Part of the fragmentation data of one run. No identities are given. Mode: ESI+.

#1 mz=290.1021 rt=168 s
90.977:35 216.103:10 228.102:37 229.106:3 244.097:100 245.101:16 246.112:9 272.091:5 290.102:59

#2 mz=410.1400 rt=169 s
98.060:4 216.102:3 217.110:5 260.091:4 289.131:20 290.135:3 334.129:14 377.147:100 378.150:25

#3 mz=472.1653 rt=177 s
151.099:4 162.091:5 225.139:16 226.108:4 226.145:16 253.132:8 254.141:19 255.144:5 269.127:4 444.172:6 472.165:100

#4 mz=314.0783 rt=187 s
68.050:3 92.050:26 93.053:4 108.044:44 109.048:8 154.061:4 155.069:6 156.012:11 156.077:100 157.015:9 157.081:16 158.007:75 158.082:11 159.010:6 173.058:3 220.018:12 230.080:3 245.103:21 246.107:4 247.108:6 314.080:25

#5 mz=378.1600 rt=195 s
212.107:5 216.102:25 217.107:6 228.102:10 229.109:5 246.112:6 254.081:8 255.089:11 256.097:14 260.128:13 272.091:7 286.107:21 288.122:27 289.126:6 300.088:13 301.090:5 304.116:3 314.102:6 318.096:5 332.113:100 332.146:4 333.116:23 360.145:49 361.148:7

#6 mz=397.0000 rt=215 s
79.947:4 130.017:4 169.064:5 180.032:5 204.032:100 205.036:6 206.048:7 220.027:87 221.030:7 265.177:4 267.995:61 397.005:37

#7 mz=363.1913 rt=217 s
57.070:8 149.024:7 228.102:4 272.091:54 273.095:10 290.102:100 291.105:17

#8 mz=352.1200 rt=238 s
74.000:4 78.957:4 90.977:31 93.991:4 230.141:8 286.732:4 334.105:9 352.116:100

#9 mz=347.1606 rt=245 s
80.948:7 90.977:3 256.060:46 257.064:8 274.071:100 275.074:15 302.102:12

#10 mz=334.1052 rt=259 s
90.976:6 135.003:5 277.871:6 287.110:12 297.747:7 334.105:100

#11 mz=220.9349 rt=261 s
87.044:4 90.977:100 119.049:8 174.985:4 178.123:7

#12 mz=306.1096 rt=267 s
54.052:6 65.976:6 84.960:13 90.977:52 107.967:15 126.166:6 146.115:7 180.102:29 211.196:7 236.750:7 306.110:100

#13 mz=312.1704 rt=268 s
84.960:5 108.045:6 149.023:4 156.012:7 156.077:4 192.910:5 198.216:3 204.184:3 204.932:3 210.091:4 220.906:6 248.901:22 258.232:4 266.081:100 266.911:5 267.085:27 267.113:75 268.116:13 284.091:94 285.096:6 288.928:11

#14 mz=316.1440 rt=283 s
268.097:14 269.100:100 270.103:16 286.107:3 287.110:22 288.113:3

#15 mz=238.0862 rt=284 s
56.965:100 84.996:4 103.007:12 105.034:4 121.017:8 163.075:3 181.043:10 190.048:32 192.049:4 195.059:31 197.059:5 201.054:6 204.064:82 206.065:42 215.070:67 216.073:3

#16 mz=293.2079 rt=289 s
56.928:2 58.066:3 79.111:2 80.948:3 90.977:11 95.085:3 117.909:3 136.025:3 156.948:4 165.974:3 245.788:3 265.132:5 293.208:100

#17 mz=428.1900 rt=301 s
56.965:4 63.889:4 136.922:6 139.112:7 154.932:22 159.083:5 172.943:62 190.953:36 203.128:17 225.089:4 235.080:4 323.122:31 341.131:100 342.136:21 359.141:9

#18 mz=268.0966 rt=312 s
57.071:5 69.070:4 83.085:3 90.977:16 98.984:100 132.987:4 155.047:5 184.025:9 268.097:56

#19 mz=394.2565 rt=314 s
55.009:3 57.071:5 71.086:4 81.070:3 95.092:4 291.031:4 302.244:9 304.261:75 305.264:15 394.257:100

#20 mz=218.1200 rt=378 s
89.060:4 101.994:2 107.060:3 133.094:2 135.066:4 135.091:3 135.927:11 136.050:4 153.937:19 160.087:4 162.091:4 173.081:2 175.098:3 176.082:10 176.953:3 177.078:4 177.114:4 178.098:5 218.118:100

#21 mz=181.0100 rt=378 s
98.961:9 116.972:100 125.972:5 126.066:3 136.087:4 139.098:6 139.988:94 140.082:7 140.996:17 141.066:5 148.962:4 164.082:17

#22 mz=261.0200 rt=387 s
105.060:5 136.087:6 152.985:7 170.995:13 176.000:48 194.011:100 219.991:6 238.001:27 244.119:26

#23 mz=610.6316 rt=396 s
64.040:6 91.057:25 154.894:6 182.056:7 280.265:12 281.295:35 282.278:82 283.281:9 299.305:28 309.326:45 310.309:100 311.313:11 327.337:11 355.070:26 466.385:8 565.567:43 566.567:10 584.910:7

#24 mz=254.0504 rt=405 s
53.028:9 64.978:15 118.971:10 122.061:9 166.935:8 172.088:19 177.987:9 194.055:17 195.014:100 212.040:9 214.095:13

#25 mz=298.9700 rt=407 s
87.044:4 87.977:16 89.060:15 90.977:51 104.009:6 133.086:6 162.998:100 164.002:4 184.889:14 190.020:6 230.985:4 283.176:6

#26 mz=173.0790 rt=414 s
130.061:100 131.066:6 131.081:6 173.079:28

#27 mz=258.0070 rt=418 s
80.948:5 87.977:100 90.977:13 104.008:69 105.004:9 120.988:5 147.014:13 148.009:5 190.020:28

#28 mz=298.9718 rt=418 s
87.977:12 89.060:6 90.977:45 104.009:8 162.998:100 184.889:17 190.021:9 230.986:5

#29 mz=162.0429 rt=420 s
73.029:9 90.977:39 98.000:4 116.071:4 121.016:73 121.076:7 122.000:4 122.071:14 122.084:4 123.079:3 135.091:4 139.027:75 140.082:8 162.043:100

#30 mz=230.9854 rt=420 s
82.065:5 83.061:35 87.977:31 90.977:49 104.008:31 105.004:4 107.061:12 118.949:5 121.973:11 135.002:5 147.014:5 148.087:49 149.071:15 150.066:70 162.998:100 164.001:5 165.962:15 167.962:6 184.888:5 189.114:14 190.097:19

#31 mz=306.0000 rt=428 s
64.978:16 90.977:49 101.071:4 170.030:100 170.964:4 171.033:3

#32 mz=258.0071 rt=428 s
80.948:8 87.977:100 90.977:17 104.008:82 105.004:9 120.987:4 122.983:4 147.014:19 148.009:4 155.965:4 190.020:22

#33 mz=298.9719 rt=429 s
87.977:11 89.060:5 90.977:43 104.008:7 133.086:3 135.003:4 162.998:100 164.002:6 184.889:12 190.021:6 230.986:9

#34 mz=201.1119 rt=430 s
90.977:100 128.143:4 160.088:4 161.068:5 201.114:34

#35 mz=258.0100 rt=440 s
80.948:8 87.977:100 90.977:16 104.008:72 105.004:9 120.987:6 147.014:16 148.010:4 155.965:3 190.020:20

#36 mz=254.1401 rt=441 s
55.003:1 64.978:3 82.065:3 94.950:2 118.972:9 120.117:2 120.126:2 152.913:2 172.087:4 184.889:20 185.890:3 195.012:4 212.119:2 213.113:3 250.789:2 254.140:100

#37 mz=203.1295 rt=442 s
90.977:58 95.010:9 121.016:10 121.076:9 122.072:5 135.003:15 139.027:14 161.070:5 161.108:5 162.043:100 162.102:24 162.907:13 162.998:52 163.086:5 163.098:11 186.103:15 187.097:15 203.129:74

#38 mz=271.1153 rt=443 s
64.978:5 90.977:11 133.982:3 135.003:44 146.069:2 148.087:5 149.071:2 162.998:29 177.103:1 184.889:7 213.114:2 225.110:3 230.089:2 230.141:37 231.087:3 231.124:15 271.115:100

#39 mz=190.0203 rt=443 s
62.982:5 66.034:4 73.029:5 84.045:9 87.977:70 104.008:100 105.004:22 106.904:3 107.060:26 108.055:3 108.904:4 118.086:4 125.071:21 148.087:20 149.070:6 149.082:10 149.107:6 150.054:5 150.065:4 150.102:3 172.087:11 173.081:9

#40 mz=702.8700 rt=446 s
64.978:5 90.977:44 158.964:40 162.998:4 188.066:3 188.930:3 226.952:100 227.954:4 244.165:4 286.036:3 362.926:13 481.161:3

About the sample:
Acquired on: Q Exactive
Sample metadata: material: sulfa drug standard mix (sulfamethazine, sulfamethizole, sulfachloropyridazine, amitriptyline, coumarin 314); run type: standard
Title: ONR RatStudy
